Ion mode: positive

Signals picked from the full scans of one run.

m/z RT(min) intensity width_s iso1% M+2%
115.965 8.82 1.6e1 5 - -
102.019 8.84 1.4e1 18 - -
111.984 8.85 1.6e1 6 - -
130.009 8.87 2.4e1 8 - -
111.523 8.87 1.2e1 7 - -
275.193 8.88 4.1e1 4 - -
186.956 8.90 5.5e1 9 - -
241.875 8.90 1.4e1 8 - -
288.282 8.90 2.3e1 8 - -
102.014 8.90 1.3e1 7 - -
141.965 8.91 4.7e1 5 - -
100.511 8.93 1.6e1 11 - -
288.267 8.96 2.4e1 3 - -
158.002 8.97 3.4e1 9 - -
139.990 8.97 2.3e1 8 - -
143.959 8.98 2.4e1 4 - -
110.021 9.00 3.1e1 43 - -
186.956 9.02 5.3e1 5 - -
111.524 9.02 1.6e1 8 - -
100.515 9.03 1.4e1 8 - -
115.964 9.04 1.7e1 5 - -
159.964 9.04 1.6e1 6 - -
112.963 9.06 1.4e1 8 - -
184.984 9.07 1.3e1 5 - -
419.203 9.07 5.3e1 3 - -
186.952 9.08 3.4e1 9 - -
488.226 9.08 3.1e1 2 - -
442.079 9.08 1.5e1 4 - -
241.878 9.08 1.2e1 5 - -
369.152 9.09 6.4e1 7 - -
486.066 9.09 6.4e1 4 - -
158.006 9.09 3.3e1 5 - -
366.021 9.09 2.9e1 2 - -
147.067 9.09 2.9e1 3 - -
263.080 9.09 2.2e1 5 - -
281.092 9.10 7.4e1 6 - -
827.204 9.10 4.2e1 5 51 -
811.244 9.10 2.4e1 3 62 -
129.054 9.10 1.7e1 4 - -
221.043 9.10 1.5e1 2 - -
792.315 9.11 2.8e1 4 - -
127.042 9.11 1.4e1 6 - -
489.205 9.12 6.2e1 6 - -
475.227 9.12 5.4e1 6 - -
106.076 9.12 2.4e1 3 - -
440.070 9.12 1.9e1 4 - -
222.047 9.12 1.4e1 5 - -
491.069 9.12 1.3e1 4 - -
260.010 9.12 1.2e1 4 - -
288.280 9.15 5.8e1 8 - -
100.511 9.15 1.7e1 2 - -
419.204 9.18 3.5e1 4 - -
115.969 9.19 2.0e1 7 - -
153.987 9.20 1.4e1 3 - -
141.963 9.23 4.3e1 14 - -
111.985 9.24 2.2e1 6 - -
112.523 9.25 1.2e1 5 - -
418.206 9.26 2.1e1 8 - -
241.875 9.26 1.4e1 10 - -
154.988 9.27 1.3e1 3 - -
100.512 9.29 2.1e1 8 - -
115.969 9.30 2.3e1 3 - -
111.989 9.30 2.0e1 4 - -
130.009 9.31 2.2e1 7 - -
102.018 9.32 1.4e1 9 - -
158.001 9.34 3.6e1 21 - -
139.990 9.34 2.0e1 3 - -
110.020 9.34 2.4e1 5 - -
275.185 9.34 1.5e1 3 - -
304.270 9.35 1.6e1 7 - -
128.955 9.37 4.1e1 11 - -
186.958 9.39 3.4e1 3 - -
184.981 9.39 1.5e1 5 - -
159.955 9.44 1.3e1 4 - -
316.272 9.45 2.7e1 3 - -
100.515 9.45 2.1e1 10 - -
159.967 9.45 1.3e1 4 - -
184.985 9.47 1.7e1 7 - -
112.964 9.49 1.3e1 7 - -
139.989 9.51 2.7e1 7 - -
117.968 9.51 1.2e1 6 - -
316.272 9.53 2.5e1 3 - -
112.968 9.54 1.2e1 5 - -
158.005 9.55 3.2e1 12 - -
1461.452 9.55 1.2e1 4 - -
275.190 9.56 3.5e1 5 - -
171.994 9.56 1.4e1 7 - -
111.520 9.59 1.4e1 4 - -
143.962 9.61 1.7e1 7 - -
112.963 9.61 1.5e1 4 - -
293.204 9.61 1.4e1 7 - -
102.019 9.62 1.3e1 7 - -
128.957 9.63 4.1e1 8 - -
154.993 9.64 2.0e1 4 - -
130.011 9.65 2.4e1 8 - -
145.934 9.65 1.3e1 2 - -
112.958 9.66 1.2e1 4 - -
141.962 9.67 4.6e1 24 - -
169.980 9.68 1.3e1 5 - -
158.000 9.69 3.1e1 2 - -
